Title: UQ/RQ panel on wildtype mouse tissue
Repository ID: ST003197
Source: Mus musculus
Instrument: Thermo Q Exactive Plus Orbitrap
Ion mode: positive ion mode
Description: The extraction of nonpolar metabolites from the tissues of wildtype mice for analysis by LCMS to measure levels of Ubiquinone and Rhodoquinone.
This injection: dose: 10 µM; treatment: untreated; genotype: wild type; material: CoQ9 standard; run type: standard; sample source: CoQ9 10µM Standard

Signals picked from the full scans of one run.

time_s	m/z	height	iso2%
583	846.6	1.3e4	-
583	798.6	1.3e4	-
583	796.6	1.3e4	-
583	772.6	1.3e4	-
583	619.3	1.3e4	-
583	653.8	1.3e4	-
583	641.7	1.3e4	-
583	917.7	1.2e4	-
583	642.7	1.2e4	-
583	715.7	1.2e4	-
583	764.7	1.2e4	-
583	707.3	1.1e4	-
583	738.7	1.1e4	-
583	704.7	1.1e4	-
583	723.7	1.1e4	-
583	806.6	1.1e4	-
583	733.7	1.1e4	-
583	785.6	1.1e4	-
583	616.8	1.0e4	-
583	617.7	9.7e3	-
583	720.7	9.1e3	-
583	782.6	9.0e3	-
583	645.7	8.6e3	-
583	629.1	8.0e3	-
583	690.7	2.3e4	-
583	693.7	2.1e4	-
583	756.7	1.9e4	-
583	790.6	1.8e4	-
583	603.8	1.8e4	-
583	672.7	1.7e4	-
583	823.6	1.5e4	-
583	717.7	1.5e4	-
583	766.6	1.4e4	-
583	643.7	1.3e4	-
583	673.7	1.3e4	-
583	779.6	1.3e4	-
583	773.7	1.3e4	-
583	804.6	1.2e4	-
583	784.6	1.2e4	-
583	655.8	1.2e4	-
583	778.7	1.2e4	-
583	698.8	1.2e4	-
583	670.8	1.1e4	-
583	762.7	1.0e4	-
583	623.0	1.0e4	-
583	769.6	9.9e3	-
583	646.7	9.8e3	-
583	638.7	9.7e3	-
583	740.7	9.2e3	-
583	852.6	8.2e3	-
584	618.8	1.6e4	-
584	608.8	1.6e4	-
584	680.7	1.6e4	-
584	647.8	1.5e4	-
584	640.7	1.5e4	-
584	842.7	1.4e4	-
584	808.6	1.4e4	-
584	711.7	1.4e4	-
584	686.7	1.3e4	-
584	737.7	1.3e4	-
584	772.7	9.9e3	-
584	703.7	9.9e3	-
584	864.6	9.8e3	-
584	755.7	9.5e3	-
584	602.3	8.8e3	-
584	607.8	1.9e4	-
584	686.6	1.7e4	-
584	729.7	1.7e4	-
584	748.7	1.6e4	-
584	604.8	1.5e4	-
584	725.7	1.5e4	-
584	827.6	1.4e4	-
584	844.6	1.3e4	-
584	612.8	1.3e4	-
584	601.8	1.3e4	-
584	660.7	1.2e4	-
584	616.8	1.2e4	-
584	809.7	1.2e4	-
584	656.7	1.2e4	-
584	803.6	1.2e4	-
584	758.7	1.2e4	-
584	665.8	1.2e4	-
584	877.6	1.1e4	-
584	750.7	1.1e4	-
584	878.6	1.1e4	-
584	702.7	1.1e4	-
584	744.7	9.9e3	-
584	739.7	9.8e3	-
584	837.7	9.7e3	-
584	713.6	9.6e3	-
584	736.7	9.4e3	-
584	652.7	9.0e3	-
584	649.8	8.5e3	-
584	681.7	1.2e4	-
584	710.7	1.2e4	-
584	746.7	1.2e4	-
584	765.7	1.1e4	-
584	862.6	1.1e4	-
584	628.8	1.1e4	-
584	675.7	1.1e4	-
584	614.8	1.0e4	-
584	759.6	9.1e3	-
584	600.7	7.7e3	-
584	638.9	7.7e3	-
584	659.0	7.6e3	-
584	625.4	2.5e4	-
584	689.7	2.0e4	-
584	613.8	1.4e4	-
584	670.8	1.3e4	-
584	601.1	1.1e4	-
584	650.8	1.0e4	-
584	751.7	9.9e3	-
584	721.7	9.3e3	-
584	684.7	7.2e3	-
584	895.7	1.9e4	-
584	867.7	1.6e4	-
584	609.8	1.3e4	-
584	840.7	1.2e4	-
584	648.8	1.1e4	-
584	731.7	9.3e3	-
584	663.7	8.4e3	-
584	668.7	9.2e3	-
584	608.8	8.7e3	-
584	669.8	7.4e3	-
584	657.0	7.3e3	-
585	626.8	1.2e4	-
585	738.7	8.6e3	-
585	732.7	8.1e3	-
585	945.5	1.8e4	-
585	625.4	1.7e4	-
585	620.8	7.4e3	-
585	605.5	1.4e4	-
585	625.8	9.3e3	-
585	606.9	8.7e3	-
585	956.8	7.4e3	-
585	703.7	7.1e3	-
585	603.5	2.9e4	-
585	618.8	7.8e3	-
585	601.5	1.7e4	-
585	788.6	3.0e4	-
585	648.6	7.1e3	-
586	603.6	2.3e4	-
586	669.4	1.2e4	-
586	944.5	2.1e4	-
586	946.5	1.1e4	-
586	786.6	3.1e4	-
586	758.6	1.6e4	-
586	925.5	8.3e3	-
587	943.5	1.3e4	-
587	836.5	2.3e4	-
587	787.6	1.5e4	-
587	603.5	2.4e4	-
587	812.5	2.1e4	-
587	605.6	1.9e4	-
588	603.6	1.8e4	-
588	814.6	9.9e3	-
588	615.9	9.8e3	-
588	686.4	9.9e3	-
589	629.5	2.4e4	-
589	815.7	1.9e4	-
589	791.6	8.0e3	-
589	603.5	1.9e4	-
589	685.4	1.8e4	-
590	761.6	1.3e4	-
590	889.6	1.3e4	-
591	815.7	1.6e4	-
591	836.5	1.5e4	-
592	942.5	1.2e4	-
592	909.5	1.3e4	-
592	787.6	1.2e4	-
593	941.5	2.3e4	-
594	758.6	1.3e4	-
595	761.6	1.0e4	-
595	605.5	1.2e4	-
595	603.5	1.7e4	-
596	603.6	1.5e4	-
597	629.6	2.0e4	-
598	605.5	1.1e4	-
598	758.6	1.1e4	-
599	782.6	7.8e3	-
600	909.5	2.8e4	-
601	624.8	1.1e4	-
601	931.5	1.2e4	-
601	634.8	7.3e3	-
601	634.9	9.5e3	-
602	644.8	9.1e3	-
602	909.5	3.0e4	-
602	619.3	9.2e3	-
602	610.2	1.7e4	-
602	611.2	1.2e4	-
603	603.5	1.3e4	-
603	906.3	1.1e4	-
604	909.5	1.5e4	-
604	603.5	1.5e4	-
604	680.5	9.7e3	-
604	605.5	8.8e3	-
605	702.4	8.5e3	-
605	605.5	9.5e3	-
606	605.5	1.0e4	-
606	787.6	8.5e3	-
